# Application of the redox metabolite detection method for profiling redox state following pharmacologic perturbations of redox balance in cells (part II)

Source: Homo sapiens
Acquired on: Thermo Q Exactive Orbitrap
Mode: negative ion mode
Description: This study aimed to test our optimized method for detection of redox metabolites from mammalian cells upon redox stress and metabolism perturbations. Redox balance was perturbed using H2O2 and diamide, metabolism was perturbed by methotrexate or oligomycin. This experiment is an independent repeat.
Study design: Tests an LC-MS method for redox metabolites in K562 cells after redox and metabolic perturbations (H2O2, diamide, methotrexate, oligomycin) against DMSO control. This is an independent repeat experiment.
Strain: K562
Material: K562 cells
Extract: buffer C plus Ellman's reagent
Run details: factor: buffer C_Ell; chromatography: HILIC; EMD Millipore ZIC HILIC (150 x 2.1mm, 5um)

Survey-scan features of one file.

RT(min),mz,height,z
2.73,195.004,3.5e5,-
2.73,179.001,2.7e5,-
2.73,181.991,2.7e5,-
2.73,178.984,2.4e5,-
2.73,83.014,1.9e5,-
2.73,107.036,1.6e5,-
2.73,148.988,1.6e5,-
2.73,121.983,1.4e5,-
2.73,135.045,1.3e5,-
2.73,165.993,1.2e5,-
2.73,241.120,1.1e5,-
2.73,220.019,8.9e4,-
2.73,236.125,8.4e4,-
2.73,151.981,8.1e4,-
2.73,318.065,8.0e4,-
2.73,172.992,8.0e4,-
2.73,102.056,7.3e4,-
2.73,166.985,7.2e4,-
2.73,221.946,7.2e4,-
2.73,168.050,6.7e4,-
2.73,170.028,6.1e4,-
2.76,126.012,8.1e5,-
2.76,128.009,3.0e5,-
2.76,296.083,2.9e5,-
2.76,84.009,1.2e5,-
2.76,520.072,1.1e5,1
2.76,239.060,1.1e5,-
2.76,99.009,9.5e4,-
2.76,122.036,7.6e4,-
2.76,126.905,7.5e4,-
2.76,380.065,7.2e4,-
2.76,204.124,6.8e4,-
2.76,105.020,6.6e4,-
2.76,746.516,6.4e4,-
2.76,114.936,6.1e4,-
2.76,105.022,6.0e4,-
2.80,143.108,7.1e5,-
2.80,170.009,1.4e5,-
2.80,188.939,1.1e5,-
2.80,167.058,8.9e4,-
2.80,213.186,8.2e4,-
2.80,139.938,7.8e4,-
2.80,982.565,6.1e4,-
2.80,292.192,6.0e4,-
2.84,171.067,1.2e5,-
2.84,145.051,8.8e4,-
2.84,207.139,8.4e4,-
2.84,92.022,8.4e4,-
2.84,159.103,6.7e4,-
2.84,452.968,6.5e4,-
2.84,346.981,6.0e4,-
2.87,468.954,5.0e5,-
2.87,136.994,4.7e5,-
2.87,122.995,4.6e5,1
2.87,224.978,4.4e5,-
2.87,209.046,1.8e5,-
2.87,407.002,1.7e5,1
2.87,397.948,1.6e5,1
2.87,306.965,1.4e5,-
2.87,144.030,1.3e5,-
2.87,449.970,1.0e5,1
2.87,426.938,9.9e4,-
2.87,242.013,8.4e4,-
2.87,834.590,7.9e4,-
2.87,96.977,7.5e4,-
2.87,83.025,7.2e4,-
2.87,434.071,6.5e4,-
2.91,161.990,8.5e5,-
2.91,223.985,8.0e5,1
2.91,138.020,8.0e5,-
2.91,188.986,3.2e5,-
2.91,179.992,2.2e5,-
2.91,122.007,2.1e5,-
2.91,156.067,1.8e5,-
2.91,133.995,1.7e5,-
2.91,165.997,1.6e5,-
2.91,284.957,1.3e5,-
2.91,400.163,1.1e5,-
2.91,423.124,1.1e5,1
2.91,95.980,9.5e4,-
2.91,123.056,7.6e4,-
2.91,206.047,7.0e4,-
2.91,121.998,6.4e4,-
2.94,134.061,3.6e5,-
2.94,188.093,2.2e5,-
2.94,135.002,1.1e5,-
2.94,157.051,1.0e5,-
2.94,185.155,9.1e4,-
2.94,228.205,8.1e4,-
2.94,112.986,7.8e4,-
2.94,218.985,7.7e4,-
2.94,125.024,7.1e4,-
2.94,243.160,6.8e4,-
2.94,142.051,6.7e4,-
2.94,253.145,6.3e4,-
2.98,168.082,1.3e5,-
2.98,133.087,1.1e5,-
2.98,162.993,8.3e4,-
2.98,113.036,8.3e4,-
2.98,172.041,7.3e4,-
2.98,247.119,6.9e4,-
2.98,183.103,6.8e4,-
2.98,273.092,6.4e4,-
3.02,143.108,7.1e5,-
3.02,188.035,1.8e5,-
3.02,148.988,1.5e5,-
3.02,163.062,1.0e5,-
3.02,187.098,9.6e4,-
3.02,219.969,9.3e4,-
3.02,200.033,8.6e4,-
3.02,244.156,8.5e4,-
3.02,111.020,7.8e4,-
3.02,306.156,7.0e4,-
3.02,155.108,7.0e4,-
3.02,517.979,6.3e4,-
3.02,122.025,6.1e4,-
3.05,179.001,2.3e5,-
3.05,189.068,1.6e5,-
3.05,148.024,1.2e5,-
3.05,200.166,1.1e5,-
3.05,255.051,8.3e4,-
3.05,144.046,7.8e4,-
3.05,127.077,7.3e4,-
3.05,275.104,6.6e4,-
3.05,110.025,6.4e4,-
3.05,343.095,6.4e4,-
3.05,871.661,5.9e4,-
3.07,366.970,2.9e5,-
3.09,328.152,2.1e5,1
3.09,415.008,1.5e5,1
3.09,165.078,1.1e5,-
3.09,183.031,9.5e4,-
3.09,130.051,5.9e4,-
3.12,132.930,2.9e5,-
3.12,288.109,2.0e5,-
3.12,114.936,1.7e5,-
3.12,415.024,1.5e5,-
3.12,123.902,1.4e5,-
3.12,133.058,1.2e5,-
3.12,323.909,1.0e5,-
3.12,144.976,6.5e4,-
3.16,117.056,6.6e5,-
3.16,342.097,6.2e5,1
3.16,130.931,6.1e5,-
3.16,105.936,2.3e5,-
3.16,353.027,1.7e5,-
3.16,137.036,1.1e5,-
3.16,198.990,1.0e5,-
3.16,353.032,9.8e4,-
3.16,154.943,9.2e4,-
3.16,97.983,9.1e4,-
3.16,245.093,7.9e4,-
3.16,167.005,7.3e4,-
3.16,319.599,7.3e4,-
3.19,176.021,9.7e5,2
3.19,375.032,7.2e5,1
3.19,322.908,5.4e5,-
3.19,128.035,2.5e5,-
3.19,469.957,1.3e5,-
3.19,729.091,1.3e5,-
3.19,379.144,1.2e5,1
3.19,95.061,1.1e5,-
3.19,116.960,9.3e4,-
3.19,378.989,8.3e4,-
3.19,229.995,7.9e4,-
3.19,107.934,7.8e4,-
3.19,227.104,7.2e4,-
3.19,758.576,7.0e4,-
3.19,564.138,6.7e4,-
3.19,243.124,6.2e4,-
3.23,176.039,7.8e5,-
3.23,381.970,5.8e5,1
3.23,127.030,2.8e5,-
3.23,599.021,1.4e5,1
3.23,458.943,9.3e4,-
3.23,639.198,8.8e4,1
3.23,414.920,7.6e4,-
3.23,434.071,6.5e4,-
3.25,480.891,2.4e5,1
3.27,122.968,1.3e5,-
3.27,264.161,1.2e5,-
3.27,148.999,1.1e5,-
3.27,228.205,8.8e4,-
3.27,141.092,6.8e4,-
3.30,107.991,8.9e5,-
3.30,342.599,2.3e5,-
3.30,149.000,1.4e5,-
3.30,490.883,1.1e5,-
3.30,191.020,1.1e5,-
3.30,290.979,9.2e4,-
3.30,177.042,8.0e4,-
3.30,123.999,7.7e4,-
3.30,323.089,6.4e4,-
3.30,236.125,6.3e4,-
3.30,262.919,6.0e4,-
3.32,383.966,7.8e4,-
3.34,274.984,8.6e5,-
3.34,152.971,7.5e5,-
3.34,448.966,5.3e5,-
3.34,151.964,5.3e5,-
